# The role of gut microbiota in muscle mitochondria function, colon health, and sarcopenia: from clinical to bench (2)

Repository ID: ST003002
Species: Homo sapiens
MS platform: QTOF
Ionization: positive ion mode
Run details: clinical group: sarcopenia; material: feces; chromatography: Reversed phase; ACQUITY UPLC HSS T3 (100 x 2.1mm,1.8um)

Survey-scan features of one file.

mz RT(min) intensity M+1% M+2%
481.228 2.41 8.1e2 - -
195.112 2.41 8.1e2 - -
228.008 2.41 7.4e2 - -
435.222 2.41 6.9e2 - -
251.100 2.41 6.8e2 - -
243.097 2.41 6.6e2 - -
449.237 2.41 6.3e2 - -
180.089 2.41 4.7e2 - -
253.035 2.41 3.5e2 - -
259.997 2.41 3.5e2 - -
229.078 2.41 3.3e2 - -
241.118 2.42 1.3e3 - -
227.139 2.42 1.3e3 - -
246.018 2.42 9.6e2 - -
211.106 2.42 8.4e2 - -
163.086 2.42 6.6e2 - -
152.071 2.42 5.0e2 - -
322.212 2.42 4.3e2 - -
175.087 2.42 4.2e2 - -
91.055 2.43 6.1e2 - -
167.081 2.43 6.0e2 - -
118.066 2.43 5.8e2 - -
99.044 2.43 4.6e2 - -
309.180 2.43 3.6e2 - -
119.073 2.43 6.1e2 - -
98.962 2.43 3.9e2 - -
86.061 2.43 3.9e2 - -
265.116 2.43 3.2e2 - -
74.932 2.43 3.1e2 - -
296.197 2.44 5.0e2 - -
97.065 2.44 4.3e2 - -
111.044 2.44 3.5e2 - -
279.207 2.45 1.3e3 - -
309.156 2.45 9.3e2 - -
213.043 2.45 6.8e2 - -
253.071 2.45 6.4e2 - -
347.125 2.45 5.2e2 - -
114.091 2.45 2.7e2 - -
309.037 2.46 1.8e3 - -
321.148 2.46 6.3e2 - -
137.061 2.46 4.2e2 - -
247.108 2.46 3.7e2 - -
141.007 2.46 3.3e2 - -
320.160 2.46 3.2e2 - -
199.096 2.47 5.0e2 - -
273.123 2.47 4.9e2 - -
113.030 2.48 7.7e2 - -
249.123 2.48 7.2e2 - -
268.165 2.48 6.8e2 - -
231.120 2.48 4.3e2 - -
78.023 2.48 2.7e2 - -
216.123 2.48 1.1e3 - -
113.060 2.48 5.7e2 - -
316.223 2.48 5.3e2 - -
192.138 2.49 1.2e3 - -
167.080 2.49 4.6e2 - -
234.124 2.49 4.4e2 - -
197.117 2.49 4.1e2 - -
226.094 2.49 3.6e2 - -
291.136 2.49 3.4e2 - -
262.981 2.49 2.6e2 - -
323.196 2.50 1.7e3 24 -
170.154 2.50 1.3e3 - -
237.087 2.50 9.5e2 - -
213.159 2.50 9.4e2 - -
253.153 2.50 8.3e2 - -
186.148 2.50 5.2e2 - -
139.086 2.50 4.9e2 - -
219.074 2.50 4.9e2 - -
155.071 2.50 3.9e2 - -
125.071 2.50 3.6e2 - -
277.117 2.50 2.9e2 - -
255.097 2.51 1.2e3 - -
136.063 2.51 1.1e3 - -
193.096 2.51 8.6e2 - -
143.070 2.51 6.1e2 - -
249.084 2.51 5.7e2 - -
207.076 2.51 3.4e2 - -
344.116 2.52 6.2e2 - -
466.160 2.52 3.7e2 - -
302.207 2.52 2.9e2 - -
303.170 2.53 1.2e3 24 -
174.112 2.53 8.0e2 - -
196.095 2.53 7.3e2 - -
342.202 2.53 4.7e2 - -
393.153 2.53 4.5e2 - -
372.222 2.53 4.3e2 - -
178.133 2.53 3.6e2 - -
271.128 2.53 2.7e2 - -
250.143 2.53 4.9e2 - -
139.075 2.53 4.5e2 - -
283.174 2.53 3.1e2 - -
378.180 2.54 9.8e2 - -
195.102 2.54 8.4e2 - -
81.070 2.54 5.5e2 - -
243.150 2.54 3.4e2 - -
337.185 2.55 9.0e2 - -
213.113 2.55 7.4e2 - -
381.237 2.55 5.3e2 - -
118.086 2.55 3.8e2 - -
264.159 2.56 9.6e2 - -
283.127 2.56 8.3e2 - -
455.212 2.56 7.8e2 - -
331.222 2.56 3.9e2 - -
330.202 2.56 3.4e2 - -
167.071 2.56 3.3e2 - -
79.055 2.56 2.9e2 - -
314.207 2.57 1.7e3 - -
209.128 2.57 1.6e3 - -
228.123 2.57 1.3e3 - -
120.081 2.57 7.3e2 - -
149.060 2.57 6.1e2 - -
99.044 2.57 5.9e2 - -
81.034 2.57 5.7e2 - -
346.233 2.57 5.5e2 - -
141.091 2.57 5.0e2 - -
227.175 2.57 4.8e2 - -
311.160 2.57 4.4e2 - -
450.176 2.57 3.9e2 - -
247.027 2.57 3.9e2 - -
95.085 2.57 3.6e2 - -
165.131 2.57 3.4e2 - -
187.145 2.57 3.4e2 - -
83.050 2.57 3.1e2 - -
71.050 2.57 3.1e2 - -
191.022 2.57 2.8e2 - -
107.086 2.57 2.7e2 - -
211.096 2.58 1.2e3 - -
340.150 2.58 6.7e2 - -
211.058 2.58 5.4e2 - -
325.059 2.58 5.0e2 - -
279.142 2.58 4.5e2 - -
223.097 2.58 4.1e2 - -
87.044 2.58 3.8e2 - -
267.133 2.58 3.8e2 - -
310.139 2.58 3.7e2 - -
449.197 2.58 3.7e2 - -
225.118 2.58 3.6e2 - -
295.118 2.58 3.3e2 - -
153.091 2.58 1.0e3 - -
253.105 2.58 9.7e2 - -
95.049 2.58 6.3e2 - -
127.076 2.58 6.3e2 - -
354.200 2.58 5.8e2 - -
229.154 2.58 5.3e2 - -
193.085 2.58 5.2e2 - -
255.123 2.58 4.9e2 - -
328.033 2.58 4.2e2 - -
111.044 2.58 3.8e2 - -
285.142 2.58 3.6e2 - -
367.149 2.58 3.3e2 - -
130.087 2.58 2.6e2 - -
217.155 2.59 5.6e2 - -
348.019 2.59 5.0e2 - -
396.161 2.59 4.9e2 - -
265.116 2.59 4.8e2 - -
85.029 2.59 3.7e2 - -
155.107 2.59 3.7e2 - -
123.081 2.59 3.4e2 - -
379.188 2.59 3.3e2 - -
283.168 2.59 2.8e2 - -
316.223 2.60 1.4e3 - -
151.076 2.60 8.3e2 - -
335.109 2.60 5.2e2 - -
239.090 2.60 4.8e2 - -
273.086 2.60 4.5e2 - -
129.055 2.60 4.0e2 - -
314.181 2.61 1.7e3 - -
297.154 2.61 9.3e2 - -
297.181 2.61 4.8e2 - -
155.070 2.61 3.6e2 - -
143.020 2.61 3.1e2 - -
235.096 2.61 2.8e2 - -
114.092 2.62 8.7e2 - -
344.116 2.62 8.4e2 - -
71.953 2.62 5.5e2 - -
325.091 2.62 5.0e2 - -
107.049 2.62 4.3e2 - -
251.090 2.63 6.9e2 - -
241.106 2.63 4.9e2 - -
267.168 2.63 4.5e2 - -
93.070 2.63 3.4e2 - -
109.065 2.63 3.4e2 - -
261.129 2.63 3.2e2 - -
167.106 2.63 3.1e2 - -
359.227 2.63 5.1e2 - -
197.079 2.63 4.1e2 - -
210.113 2.64 1.6e3 - -
214.108 2.64 5.1e2 - -
382.244 2.64 4.0e2 - -
237.112 2.64 3.9e2 - -
177.054 2.65 6.7e2 - -
164.144 2.65 4.9e2 - -
287.208 2.65 4.4e2 - -
307.201 2.66 1.1e3 - -
327.202 2.66 8.0e2 - -
89.060 2.66 5.8e2 - -
126.999 2.66 3.5e2 - -
385.143 2.67 5.6e2 - -
159.993 2.67 4.3e2 - -
